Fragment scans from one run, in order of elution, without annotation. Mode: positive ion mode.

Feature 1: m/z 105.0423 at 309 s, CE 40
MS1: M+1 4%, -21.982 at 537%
53.9997 / 3799; 64.0160 / 10000; 76.2198 / 4512; 91.7766 / 4465; 102.7875 / 5249

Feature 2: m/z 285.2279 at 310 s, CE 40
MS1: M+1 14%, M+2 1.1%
59.0606 / 10000

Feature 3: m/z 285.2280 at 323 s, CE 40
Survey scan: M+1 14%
59.0606 / 10000

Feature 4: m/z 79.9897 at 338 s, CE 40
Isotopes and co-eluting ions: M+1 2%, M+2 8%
56.8467 / 7487; 65.2680 / 10000

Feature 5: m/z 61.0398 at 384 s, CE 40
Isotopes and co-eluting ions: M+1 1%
52.9376 / 179; 58.6618 / 179; 61.0399 / 10000

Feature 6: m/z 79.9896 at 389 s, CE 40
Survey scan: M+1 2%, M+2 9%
52.1818 / 7759; 61.8578 / 10000; 66.4484 / 7916; 71.7521 / 9483

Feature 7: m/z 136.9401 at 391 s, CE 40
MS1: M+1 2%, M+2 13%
54.9454 / 8954; 96.4606 / 10000; 97.2072 / 9667; 120.1623 / 9904

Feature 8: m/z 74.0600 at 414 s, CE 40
58.0654 / 10000

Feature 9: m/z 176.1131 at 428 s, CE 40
111.0808 / 533; 129.1046 / 10000

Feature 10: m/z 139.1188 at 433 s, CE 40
92.1102 / 10000

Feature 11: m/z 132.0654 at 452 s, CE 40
69.0700 / 799; 86.0964 / 10000

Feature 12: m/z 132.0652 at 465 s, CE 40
69.0700 / 692; 86.0964 / 10000

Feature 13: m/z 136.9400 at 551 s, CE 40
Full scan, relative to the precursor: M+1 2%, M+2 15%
61.9095 / 9160; 71.4118 / 9443; 73.2748 / 9526; 111.3168 / 10000

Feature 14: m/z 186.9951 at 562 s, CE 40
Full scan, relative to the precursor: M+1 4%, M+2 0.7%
62.7288 / 345; 66.7601 / 490; 80.1082 / 366; 103.4112 / 379; 103.4199 / 449; 104.9923 / 10000; 129.6403 / 591; 150.8363 / 454

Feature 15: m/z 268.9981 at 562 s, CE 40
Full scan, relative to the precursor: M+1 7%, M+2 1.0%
104.9923 / 10000

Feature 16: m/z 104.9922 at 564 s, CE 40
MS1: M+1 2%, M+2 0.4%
51.8379 / 8232; 58.0039 / 7993; 63.6800 / 8306; 71.2074 / 8477; 71.5342 / 9487; 90.9748 / 10000

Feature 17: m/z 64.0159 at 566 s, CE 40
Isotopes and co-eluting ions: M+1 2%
50.6091 / 8867; 56.7370 / 10000

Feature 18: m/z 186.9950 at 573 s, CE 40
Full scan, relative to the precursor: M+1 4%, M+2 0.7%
62.5666 / 359; 84.6333 / 415; 104.9924 / 10000

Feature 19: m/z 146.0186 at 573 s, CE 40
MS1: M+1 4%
94.6437 / 1027; 97.3684 / 900; 104.9924 / 10000; 119.8668 / 894

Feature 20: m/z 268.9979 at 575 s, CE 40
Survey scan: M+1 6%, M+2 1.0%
104.9923 / 10000

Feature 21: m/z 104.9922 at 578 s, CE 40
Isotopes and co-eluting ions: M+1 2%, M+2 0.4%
58.2843 / 8940; 68.2310 / 9312; 72.1284 / 8823; 73.5836 / 8755; 78.8637 / 8735; 80.8278 / 8584; 98.4923 / 10000

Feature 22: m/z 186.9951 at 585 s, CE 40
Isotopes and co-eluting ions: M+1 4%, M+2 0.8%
61.2082 / 325; 71.7724 / 324; 104.9923 / 10000

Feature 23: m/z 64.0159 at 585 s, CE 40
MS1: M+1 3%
57.6004 / 10000

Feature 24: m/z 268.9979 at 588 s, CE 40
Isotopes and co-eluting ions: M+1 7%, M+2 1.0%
104.9923 / 10000

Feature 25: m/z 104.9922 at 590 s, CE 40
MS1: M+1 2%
55.2227 / 7646; 55.4709 / 7739; 61.1487 / 8169; 87.3713 / 10000

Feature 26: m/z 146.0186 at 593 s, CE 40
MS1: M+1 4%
54.3090 / 646; 60.8082 / 1055; 64.2709 / 879; 72.0808 / 741; 75.3080 / 793; 104.9924 / 10000; 141.9358 / 820

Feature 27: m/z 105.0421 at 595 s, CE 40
53.7206 / 9634; 54.2795 / 7388; 59.6360 / 9399; 75.3844 / 9751; 81.4558 / 8970; 81.8350 / 10000

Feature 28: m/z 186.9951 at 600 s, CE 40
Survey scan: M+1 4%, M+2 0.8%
56.8378 / 328; 64.3448 / 406; 72.4101 / 432; 75.6330 / 420; 80.4344 / 395; 83.2654 / 445; 104.9923 / 10000

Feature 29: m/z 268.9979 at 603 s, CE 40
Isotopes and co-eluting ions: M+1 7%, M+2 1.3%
104.9923 / 10000

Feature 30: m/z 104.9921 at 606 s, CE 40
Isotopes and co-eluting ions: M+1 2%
51.3893 / 9219; 52.8689 / 7349; 56.5432 / 8159; 57.5818 / 7778; 58.7334 / 8340; 60.7775 / 9160; 66.0000 / 7935; 102.8898 / 10000

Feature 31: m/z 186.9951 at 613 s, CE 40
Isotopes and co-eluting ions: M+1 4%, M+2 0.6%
51.6420 / 536; 79.2970 / 540; 104.9923 / 10000; 111.2564 / 568; 112.2215 / 620

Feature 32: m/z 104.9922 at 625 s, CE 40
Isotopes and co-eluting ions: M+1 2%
62.3137 / 10000; 62.7648 / 8477; 98.6746 / 9780

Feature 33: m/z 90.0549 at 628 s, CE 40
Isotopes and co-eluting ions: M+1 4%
72.0808 / 10000; 90.0550 / 648

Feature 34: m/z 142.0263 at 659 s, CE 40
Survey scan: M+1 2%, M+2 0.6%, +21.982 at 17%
56.3246 / 8677; 60.3314 / 9526; 69.5838 / 9009; 98.3563 / 10000

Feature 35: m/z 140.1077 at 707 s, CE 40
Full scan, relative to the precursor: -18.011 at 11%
75.0756 / 10000; 122.0844 / 3933

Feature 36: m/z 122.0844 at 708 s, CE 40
75.0756 / 10000; 122.0844 / 2355

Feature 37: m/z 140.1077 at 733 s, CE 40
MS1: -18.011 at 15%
75.0756 / 10000; 122.0844 / 4211

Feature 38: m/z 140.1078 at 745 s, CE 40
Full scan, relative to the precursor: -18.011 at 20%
75.0757 / 10000; 122.0846 / 3555; 122.0974 / 451

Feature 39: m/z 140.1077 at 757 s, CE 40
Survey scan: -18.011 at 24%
75.0756 / 10000; 122.0844 / 3801; 122.0973 / 579

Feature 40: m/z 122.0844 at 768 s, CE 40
75.0756 / 10000; 104.0868 / 313; 122.0845 / 1571

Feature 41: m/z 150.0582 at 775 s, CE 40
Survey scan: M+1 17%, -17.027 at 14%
56.0498 / 10000; 61.0108 / 2585; 88.0757 / 3735; 102.0548 / 3398; 104.0528 / 5713; 132.1020 / 4673; 133.0317 / 4482

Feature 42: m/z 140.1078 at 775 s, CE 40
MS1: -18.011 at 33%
75.0756 / 10000; 122.0844 / 3540; 122.0973 / 633

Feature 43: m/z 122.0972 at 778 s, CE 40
75.0757 / 10000; 104.0869 / 343; 122.0977 / 1642

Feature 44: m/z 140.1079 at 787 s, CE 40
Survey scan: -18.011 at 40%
75.0756 / 10000; 122.0844 / 4299

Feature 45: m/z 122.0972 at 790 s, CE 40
75.0756 / 10000; 104.0868 / 427; 122.0976 / 1787

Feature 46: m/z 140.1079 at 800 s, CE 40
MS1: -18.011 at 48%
75.0757 / 10000; 122.0845 / 4292

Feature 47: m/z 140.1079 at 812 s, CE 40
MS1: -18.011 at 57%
75.0757 / 10000; 122.0845 / 3748; 122.0972 / 502

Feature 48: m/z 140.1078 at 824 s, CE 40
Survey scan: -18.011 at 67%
75.0756 / 10000; 122.0844 / 4094

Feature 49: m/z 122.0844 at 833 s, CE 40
75.0756 / 10000; 104.0705 / 313; 104.0869 / 464; 122.0841 / 900

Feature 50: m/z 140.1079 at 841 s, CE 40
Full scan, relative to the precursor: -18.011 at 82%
75.0757 / 10000; 122.0845 / 3818; 122.0974 / 595

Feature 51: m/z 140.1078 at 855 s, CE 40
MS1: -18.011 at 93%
75.0756 / 10000; 122.0844 / 3679; 122.0972 / 500

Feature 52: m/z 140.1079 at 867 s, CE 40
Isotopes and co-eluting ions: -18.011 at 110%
75.0757 / 10000; 122.0845 / 4258; 122.0972 / 669

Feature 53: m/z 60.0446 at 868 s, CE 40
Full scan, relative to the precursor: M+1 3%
59.7809 / 104; 60.0447 / 10000; 60.0577 / 1456; 60.0640 / 4653; 60.4150 / 111

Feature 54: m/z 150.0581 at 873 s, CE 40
56.0498 / 7987; 61.0109 / 3171; 70.0655 / 3624; 86.0604 / 2849; 88.0757 / 3842; 104.0530 / 5735; 114.0910 / 2953; 132.1019 / 10000; 133.0317 / 6086

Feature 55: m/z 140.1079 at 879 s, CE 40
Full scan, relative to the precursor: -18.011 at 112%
75.0756 / 10000; 122.0844 / 3638; 122.0972 / 515

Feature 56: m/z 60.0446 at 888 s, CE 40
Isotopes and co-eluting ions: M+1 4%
53.0000 / 73; 60.0447 / 10000

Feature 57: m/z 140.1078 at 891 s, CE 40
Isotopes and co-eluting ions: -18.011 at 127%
75.0756 / 10000; 122.0845 / 4099

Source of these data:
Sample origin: Mus musculus
Mass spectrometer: Thermo Q Exactive Orbitrap
Study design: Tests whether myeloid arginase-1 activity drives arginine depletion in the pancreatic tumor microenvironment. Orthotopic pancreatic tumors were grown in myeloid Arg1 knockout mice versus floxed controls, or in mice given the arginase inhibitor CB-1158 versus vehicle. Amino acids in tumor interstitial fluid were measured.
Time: 2 hours after treatment
Dose: 100 mg/kg
Material: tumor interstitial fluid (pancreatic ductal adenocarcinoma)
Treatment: arginase inhibitor CB-1158
Sample: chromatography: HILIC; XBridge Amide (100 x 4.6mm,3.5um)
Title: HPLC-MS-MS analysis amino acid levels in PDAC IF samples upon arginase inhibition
